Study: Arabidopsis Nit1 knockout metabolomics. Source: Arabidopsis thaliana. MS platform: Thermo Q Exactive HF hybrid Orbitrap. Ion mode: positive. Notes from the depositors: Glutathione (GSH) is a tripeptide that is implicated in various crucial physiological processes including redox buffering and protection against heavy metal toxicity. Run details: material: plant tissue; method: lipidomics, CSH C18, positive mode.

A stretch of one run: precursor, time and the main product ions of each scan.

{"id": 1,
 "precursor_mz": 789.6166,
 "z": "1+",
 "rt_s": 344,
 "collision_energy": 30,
 "data": {"87.731": 4,"87.738": 1,"167.980": 1,"184.074": 1,"197.394": 1,"789.619": 100}}

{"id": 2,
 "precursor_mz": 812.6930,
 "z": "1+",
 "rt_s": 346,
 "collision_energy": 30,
 "data": {"86.097": 9,"125.000": 4,"151.076": 2,"184.073": 100}}

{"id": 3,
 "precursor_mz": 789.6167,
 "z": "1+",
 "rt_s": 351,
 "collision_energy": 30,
 "data": {"87.731": 4,"87.738": 1,"184.073": 1,"197.394": 1,"789.617": 100}}

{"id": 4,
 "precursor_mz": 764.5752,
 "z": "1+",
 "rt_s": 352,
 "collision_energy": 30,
 "data": {"102.128": 100}}

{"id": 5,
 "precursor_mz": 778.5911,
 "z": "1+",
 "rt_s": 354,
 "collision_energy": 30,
 "data": {"74.097": 6,"116.143": 100,"184.074": 2}}

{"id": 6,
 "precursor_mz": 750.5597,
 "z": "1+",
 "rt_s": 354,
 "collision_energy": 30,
 "data": {"88.112": 100}}

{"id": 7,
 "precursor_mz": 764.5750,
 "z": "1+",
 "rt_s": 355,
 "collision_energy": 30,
 "data": {"102.128": 100}}

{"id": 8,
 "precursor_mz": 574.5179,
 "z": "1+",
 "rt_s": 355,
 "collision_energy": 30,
 "data": {"143.622": 1,"574.517": 100}}

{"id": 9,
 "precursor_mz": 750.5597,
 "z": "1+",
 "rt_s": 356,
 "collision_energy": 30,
 "data": {"88.112": 100,"214.861": 1}}

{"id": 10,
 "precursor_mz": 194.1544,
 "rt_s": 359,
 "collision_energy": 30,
 "data": {"98.060": 2,"104.071": 3,"129.073": 2,"135.044": 3,"194.154": 100}}

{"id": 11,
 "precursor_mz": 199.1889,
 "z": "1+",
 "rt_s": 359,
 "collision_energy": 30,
 "data": {"74.096": 1,"83.086": 1,"100.076": 1,"199.189": 100}}

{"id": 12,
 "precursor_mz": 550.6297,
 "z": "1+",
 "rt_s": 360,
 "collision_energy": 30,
 "data": {"298.347": 3,"550.629": 100}}

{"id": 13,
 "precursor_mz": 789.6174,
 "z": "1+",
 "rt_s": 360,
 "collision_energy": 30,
 "data": {"86.097": 1,"125.000": 1,"184.074": 13,"185.077": 2,"789.617": 100}}

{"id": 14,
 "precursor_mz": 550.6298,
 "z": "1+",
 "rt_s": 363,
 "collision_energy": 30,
 "data": {"298.347": 3,"550.629": 100}}

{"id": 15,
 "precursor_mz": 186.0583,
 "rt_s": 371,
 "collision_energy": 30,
 "data": {"93.058": 1,"106.065": 6,"168.048": 2,"186.058": 100}}

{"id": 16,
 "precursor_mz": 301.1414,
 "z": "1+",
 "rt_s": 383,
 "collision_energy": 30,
 "data": {"106.065": 1,"301.143": 100}}

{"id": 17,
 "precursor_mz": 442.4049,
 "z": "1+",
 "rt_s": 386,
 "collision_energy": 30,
 "data": {"442.183": 1,"442.405": 100,"442.516": 1}}

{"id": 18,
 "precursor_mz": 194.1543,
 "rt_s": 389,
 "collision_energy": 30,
 "data": {"98.060": 1,"104.071": 2,"129.073": 1,"135.044": 3,"194.154": 100}}

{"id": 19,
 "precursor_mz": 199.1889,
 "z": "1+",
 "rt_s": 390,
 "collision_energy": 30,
 "data": {"74.097": 2,"199.189": 100}}

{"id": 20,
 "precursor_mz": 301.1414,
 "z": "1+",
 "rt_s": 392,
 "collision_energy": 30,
 "data": {"106.065": 1,"301.143": 100}}

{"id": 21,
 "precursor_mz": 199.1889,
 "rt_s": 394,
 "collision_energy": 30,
 "data": {"74.097": 1,"199.189": 100}}

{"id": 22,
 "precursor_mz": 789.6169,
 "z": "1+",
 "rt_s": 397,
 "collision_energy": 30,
 "data": {"184.074": 1,"639.550": 1,"640.550": 1,"789.616": 100}}

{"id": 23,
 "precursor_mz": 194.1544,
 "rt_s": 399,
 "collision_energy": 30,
 "data": {"98.060": 1,"104.071": 3,"129.073": 2,"135.044": 3,"194.154": 100}}

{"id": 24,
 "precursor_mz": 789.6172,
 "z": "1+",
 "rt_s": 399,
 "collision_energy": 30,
 "data": {"639.549": 1,"789.616": 100}}

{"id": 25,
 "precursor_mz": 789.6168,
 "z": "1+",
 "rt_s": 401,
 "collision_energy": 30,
 "data": {"639.550": 1,"789.617": 100}}

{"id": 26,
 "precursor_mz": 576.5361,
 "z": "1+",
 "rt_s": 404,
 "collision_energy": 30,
 "data": {"109.101": 47,"234.828": 49,"267.960": 55,"304.222": 100}}

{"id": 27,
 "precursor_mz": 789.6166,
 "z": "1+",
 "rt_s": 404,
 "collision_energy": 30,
 "data": {"87.731": 3,"87.738": 1,"184.074": 1,"197.394": 1,"639.545": 1,"789.616": 100}}

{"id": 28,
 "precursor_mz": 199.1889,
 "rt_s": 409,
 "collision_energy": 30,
 "data": {"74.097": 2,"100.076": 1,"199.189": 100}}

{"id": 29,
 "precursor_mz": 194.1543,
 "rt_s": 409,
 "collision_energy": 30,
 "data": {"98.060": 1,"104.071": 4,"129.073": 2,"135.044": 3,"194.154": 100}}

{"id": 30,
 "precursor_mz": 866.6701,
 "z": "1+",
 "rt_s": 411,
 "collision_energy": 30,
 "data": {"88.112": 1,"184.074": 1,"500.319": 2,"686.604": 1,"704.618": 1,"866.670": 100}}

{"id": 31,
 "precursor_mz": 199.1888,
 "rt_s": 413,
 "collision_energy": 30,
 "data": {"74.097": 1,"199.189": 100}}

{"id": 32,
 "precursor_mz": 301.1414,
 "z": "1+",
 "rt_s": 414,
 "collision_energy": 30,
 "data": {"218.001": 1,"301.142": 100}}

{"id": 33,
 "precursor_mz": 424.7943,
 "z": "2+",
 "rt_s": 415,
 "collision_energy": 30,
 "data": {"79.054": 2,"81.070": 3,"86.097": 8,"93.070": 2,"95.086": 2,"125.000": 4,"175.148": 4,"184.074": 100,"185.077": 2,"331.263": 9,"387.290": 9,"424.794": 8,"665.517": 9,"666.514": 2}}

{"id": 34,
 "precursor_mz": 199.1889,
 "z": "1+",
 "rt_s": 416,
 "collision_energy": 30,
 "data": {"74.097": 2,"199.189": 100}}

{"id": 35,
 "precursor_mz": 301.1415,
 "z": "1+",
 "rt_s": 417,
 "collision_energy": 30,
 "data": {"218.005": 1,"301.142": 100}}

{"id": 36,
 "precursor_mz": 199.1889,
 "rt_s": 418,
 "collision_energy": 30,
 "data": {"74.097": 1,"199.189": 100}}

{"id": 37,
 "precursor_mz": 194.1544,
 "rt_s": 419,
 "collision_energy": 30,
 "data": {"98.060": 1,"104.071": 3,"129.073": 1,"135.044": 3,"194.154": 100}}

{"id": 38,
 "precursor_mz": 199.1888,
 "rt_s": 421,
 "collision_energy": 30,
 "data": {"74.097": 2,"199.189": 100}}

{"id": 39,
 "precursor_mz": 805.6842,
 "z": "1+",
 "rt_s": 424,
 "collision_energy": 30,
 "data": {"89.516": 3,"89.524": 1,"201.411": 1,"805.685": 100}}

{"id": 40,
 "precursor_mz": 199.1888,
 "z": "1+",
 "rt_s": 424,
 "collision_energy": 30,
 "data": {"74.096": 2,"100.076": 1,"199.189": 100}}

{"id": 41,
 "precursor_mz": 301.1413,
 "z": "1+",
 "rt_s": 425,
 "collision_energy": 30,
 "data": {"106.065": 1,"301.143": 100}}

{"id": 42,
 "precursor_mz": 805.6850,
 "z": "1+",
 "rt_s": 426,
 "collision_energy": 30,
 "data": {"89.517": 4,"89.524": 1,"201.411": 1,"787.590": 3,"805.688": 100}}

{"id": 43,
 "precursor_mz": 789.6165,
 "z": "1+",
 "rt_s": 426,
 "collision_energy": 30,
 "data": {"87.731": 3,"87.738": 1,"184.074": 1,"197.393": 1,"789.616": 100}}

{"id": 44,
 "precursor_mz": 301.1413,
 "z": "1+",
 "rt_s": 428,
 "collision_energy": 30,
 "data": {"106.065": 1,"301.143": 100}}

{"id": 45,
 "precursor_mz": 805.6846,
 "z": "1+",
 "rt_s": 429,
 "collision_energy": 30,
 "data": {"787.584": 1,"805.685": 100}}

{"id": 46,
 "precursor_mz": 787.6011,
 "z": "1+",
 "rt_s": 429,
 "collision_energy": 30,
 "data": {"87.507": 3,"87.514": 1,"184.074": 2,"196.890": 1,"787.601": 100}}

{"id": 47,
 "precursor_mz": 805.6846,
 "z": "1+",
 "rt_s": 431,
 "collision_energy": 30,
 "data": {"89.516": 4,"89.524": 1,"201.411": 1,"805.685": 100}}

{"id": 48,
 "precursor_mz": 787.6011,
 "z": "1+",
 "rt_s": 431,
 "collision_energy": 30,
 "data": {"184.074": 1,"196.889": 1,"196.913": 1,"787.601": 100}}

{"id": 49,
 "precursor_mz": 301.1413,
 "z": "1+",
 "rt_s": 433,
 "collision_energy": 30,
 "data": {"106.065": 1,"301.143": 100}}

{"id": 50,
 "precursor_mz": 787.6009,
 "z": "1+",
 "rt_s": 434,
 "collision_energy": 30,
 "data": {"184.074": 1,"196.890": 1,"787.600": 100}}

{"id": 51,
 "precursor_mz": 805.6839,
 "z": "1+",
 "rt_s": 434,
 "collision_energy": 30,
 "data": {"89.516": 3,"89.523": 1,"219.225": 1,"805.685": 100}}

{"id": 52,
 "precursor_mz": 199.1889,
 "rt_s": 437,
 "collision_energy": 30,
 "data": {"74.096": 2,"199.189": 100}}

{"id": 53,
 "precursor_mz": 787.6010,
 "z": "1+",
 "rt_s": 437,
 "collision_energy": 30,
 "data": {"184.074": 2,"196.890": 1,"219.217": 1,"787.601": 100}}

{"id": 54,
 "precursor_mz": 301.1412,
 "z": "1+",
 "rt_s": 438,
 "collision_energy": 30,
 "data": {"106.065": 1,"301.143": 100}}

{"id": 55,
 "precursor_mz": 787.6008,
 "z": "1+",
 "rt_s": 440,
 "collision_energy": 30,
 "data": {"184.074": 1,"196.890": 1,"196.913": 1,"769.591": 1,"787.601": 100}}

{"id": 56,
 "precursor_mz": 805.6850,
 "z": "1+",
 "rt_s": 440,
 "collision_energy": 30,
 "data": {"89.517": 4,"89.524": 1,"201.411": 1,"805.686": 100}}

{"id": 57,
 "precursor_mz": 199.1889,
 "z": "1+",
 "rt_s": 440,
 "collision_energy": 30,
 "data": {"74.097": 1,"100.076": 1,"199.189": 100}}

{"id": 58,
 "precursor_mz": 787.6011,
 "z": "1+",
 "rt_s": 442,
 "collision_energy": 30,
 "data": {"184.073": 1,"196.890": 1,"196.913": 1,"787.601": 100}}

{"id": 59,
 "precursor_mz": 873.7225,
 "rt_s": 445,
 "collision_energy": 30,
 "data": {"262.253": 5,"280.263": 4,"460.222": 11,"461.227": 11,"462.235": 6,"533.255": 23,"534.258": 65,"535.261": 51,"592.269": 6,"593.274": 43,"594.278": 100,"595.282": 76,"693.660": 14,"711.670": 6}}

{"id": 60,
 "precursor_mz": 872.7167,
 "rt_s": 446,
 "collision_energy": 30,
 "data": {"459.219": 6,"460.223": 11,"461.231": 6,"462.237": 3,"492.252": 2,"493.257": 2,"519.240": 2,"520.243": 3,"533.255": 44,"534.258": 66,"592.269": 18,"593.275": 88,"594.279": 100,"692.656": 3}}
